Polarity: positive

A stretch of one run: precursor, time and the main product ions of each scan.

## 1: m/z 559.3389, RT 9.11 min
102.0909 | 12; 118.0893 | 31; 136.0645 | 12; 137.0197 | 12;
141.0975 | 13; 143.0263 | 55; 169.0671 | 52; 180.0546 | 12;
183.1137 | 17; 184.0907 | 25; 185.0869 | 14; 201.0911 | 38;
220.0765 | 13; 261.9095 | 13; 285.9969 | 14; 309.1462 | 15;
332.8107 | 12; 338.9322 | 15; 343.8395 | 15; 348.0025 | 20;
348.9536 | 12; 350.8149 | 12; 363.8477 | 12; 369.3580 | 12;
377.8231 | 12; 388.1736 | 12; 406.0981 | 14; 419.0796 | 12;
465.6754 | 12; 470.8032 | 12; 494.2561 | 14; 496.3327 | 45;
514.3389 | 100; 515.3293 | 65; 515.4183 | 12; 557.1495 | 15

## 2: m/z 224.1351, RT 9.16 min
77.0387 | 5; 91.0551 | 36; 92.0550 | 11; 93.0694 | 38;
103.0545 | 7; 104.9645 | 5; 107.0497 | 4; 111.9804 | 5;
116.9740 | 4; 119.0503 | 11; 120.0452 | 7; 120.0586 | 4;
121.0673 | 41; 122.0705 | 8; 132.9699 | 4; 133.9727 | 4;
149.0659 | 4; 150.0469 | 5; 156.0289 | 4; 165.0546 | 100;
165.1180 | 4; 166.0587 | 9; 166.1266 | 4; 167.9706 | 4;
170.9678 | 5; 178.9696 | 4; 186.9472 | 4; 196.0042 | 5;
206.8268 | 5; 209.0807 | 4; 216.9132 | 4; 222.1525 | 5

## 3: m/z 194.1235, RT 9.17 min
77.1100 | 7; 79.0537 | 13; 89.0352 | 26; 90.0395 | 19;
90.9015 | 11; 98.0953 | 12; 99.9430 | 5; 105.0712 | 35;
107.0472 | 34; 108.0547 | 12; 108.0913 | 14; 109.0531 | 7;
118.0626 | 12; 119.0477 | 13; 122.0917 | 12; 124.9978 | 13;
133.0645 | 100; 133.0812 | 13; 135.0443 | 73; 135.8182 | 5;
136.0453 | 46; 136.0574 | 8; 137.9387 | 5; 138.0658 | 15;
139.0286 | 9; 144.9991 | 12; 149.0117 | 11; 152.0600 | 7;
164.0516 | 14; 165.0727 | 13; 170.9878 | 8; 171.0198 | 15;
172.9873 | 10; 176.0693 | 13; 177.8022 | 8; 191.0974 | 9

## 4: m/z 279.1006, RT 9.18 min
84.0843 | 8; 92.0523 | 9; 121.0299 | 16; 134.0950 | 9;
135.9460 | 23; 136.9534 | 8; 141.0102 | 11; 149.0223 | 100;
149.0313 | 33; 149.0463 | 16; 150.0252 | 14; 153.9440 | 11;
153.9527 | 9; 153.9620 | 12; 173.0506 | 16; 176.9839 | 78;
177.9814 | 25; 178.0186 | 8; 178.0778 | 8; 179.0016 | 19;
199.9934 | 10; 201.0478 | 36; 202.0705 | 9; 202.1010 | 26;
203.0030 | 15; 214.0638 | 9; 214.9404 | 10; 219.0274 | 10;
219.0590 | 53; 219.0775 | 11; 220.0561 | 17; 233.0173 | 10;
233.0827 | 8; 238.0590 | 9; 246.8734 | 8; 254.9283 | 9

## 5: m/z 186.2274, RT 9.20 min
84.9590 | 9; 99.0452 | 9; 102.9713 | 8; 114.9579 | 4;
116.9889 | 11; 117.9744 | 7; 122.9763 | 8; 127.0756 | 13;
128.0698 | 3; 129.0400 | 10; 129.9110 | 4; 130.1583 | 34;
130.9985 | 9; 131.1650 | 11; 131.9727 | 6; 132.9223 | 4;
133.9656 | 6; 133.9762 | 6; 134.9490 | 8; 134.9597 | 8;
134.9757 | 8; 138.9943 | 7; 150.9577 | 8; 151.0160 | 7;
159.9774 | 4; 161.9681 | 3; 174.9782 | 10; 175.9840 | 8;
186.2240 | 100

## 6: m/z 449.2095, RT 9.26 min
122.0596 | 5; 149.0188 | 8; 195.0905 | 5; 298.1437 | 5;
328.1443 | 100; 329.1470 | 12; 330.1599 | 4; 348.7021 | 5

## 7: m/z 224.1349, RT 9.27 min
84.0436 | 8; 90.9030 | 5; 91.0533 | 61; 92.0773 | 6;
93.0699 | 44; 94.0770 | 5; 95.0550 | 7; 102.0599 | 5;
103.0558 | 11; 114.9529 | 4; 118.9909 | 5; 119.0500 | 21;
121.0642 | 45; 121.0773 | 6; 123.0391 | 6; 132.9523 | 6;
137.1308 | 6; 149.0192 | 5; 151.0236 | 6; 157.0057 | 4;
165.0549 | 100; 166.0545 | 9; 166.0647 | 14; 166.9840 | 4;
182.9749 | 5; 183.9848 | 6; 187.0372 | 5; 198.9297 | 4

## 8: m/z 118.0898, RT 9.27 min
91.0519 | 63; 99.0452 | 70; 99.9813 | 15; 105.0524 | 57;
108.0340 | 100; 111.9836 | 70; 112.9691 | 50; 113.8935 | 59;
114.1043 | 24; 115.1516 | 26

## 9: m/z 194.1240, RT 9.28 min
79.0143 | 10; 79.0551 | 10; 89.0372 | 9; 105.0706 | 17;
106.0795 | 9; 107.0480 | 44; 108.0531 | 10; 120.0620 | 8;
124.9996 | 6; 128.9479 | 8; 133.0663 | 38; 134.0737 | 10;
135.0441 | 100; 136.0145 | 7; 138.0646 | 9; 140.9521 | 6;
152.0732 | 8; 158.9702 | 12; 164.9744 | 8; 169.0019 | 7;
181.1058 | 8

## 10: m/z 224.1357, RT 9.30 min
77.0389 | 15; 82.0362 | 4; 85.0288 | 5; 91.0555 | 75;
91.1094 | 4; 93.0698 | 46; 93.0892 | 6; 103.0553 | 22;
103.0785 | 7; 105.0445 | 7; 105.0696 | 6; 113.9654 | 6;
117.0220 | 5; 117.0700 | 6; 119.0510 | 12; 120.0570 | 7;
121.0655 | 83; 123.0714 | 9; 129.9947 | 6; 135.0433 | 4;
137.0323 | 5; 140.0285 | 7; 148.9594 | 7; 153.0697 | 6;
163.0356 | 6; 164.9882 | 6; 165.0542 | 100; 166.0576 | 7;
178.1330 | 5; 197.0278 | 8; 207.9820 | 6; 211.9636 | 6;
220.8834 | 7

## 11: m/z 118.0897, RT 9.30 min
97.9907 | 2; 105.0383 | 9; 118.0865 | 100

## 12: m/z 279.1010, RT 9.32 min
77.0387 | 14; 95.0520 | 17; 103.0616 | 22; 108.9572 | 14;
118.9441 | 13; 120.0435 | 13; 128.0629 | 13; 135.9458 | 20;
136.9507 | 21; 143.0291 | 21; 148.9895 | 49; 149.0227 | 100;
149.1324 | 18; 153.9539 | 36; 154.9342 | 13; 166.9979 | 14;
171.0344 | 23; 173.0515 | 32; 176.9834 | 57; 177.0151 | 13;
177.9573 | 15; 177.9813 | 30; 177.9847 | 29; 178.0951 | 17;
179.0031 | 18; 179.8841 | 15; 183.0318 | 19; 200.9406 | 16;
201.0491 | 17; 202.9942 | 19; 203.0049 | 14; 204.0184 | 13;
219.0590 | 99; 219.0761 | 29; 236.0512 | 19; 238.0543 | 18
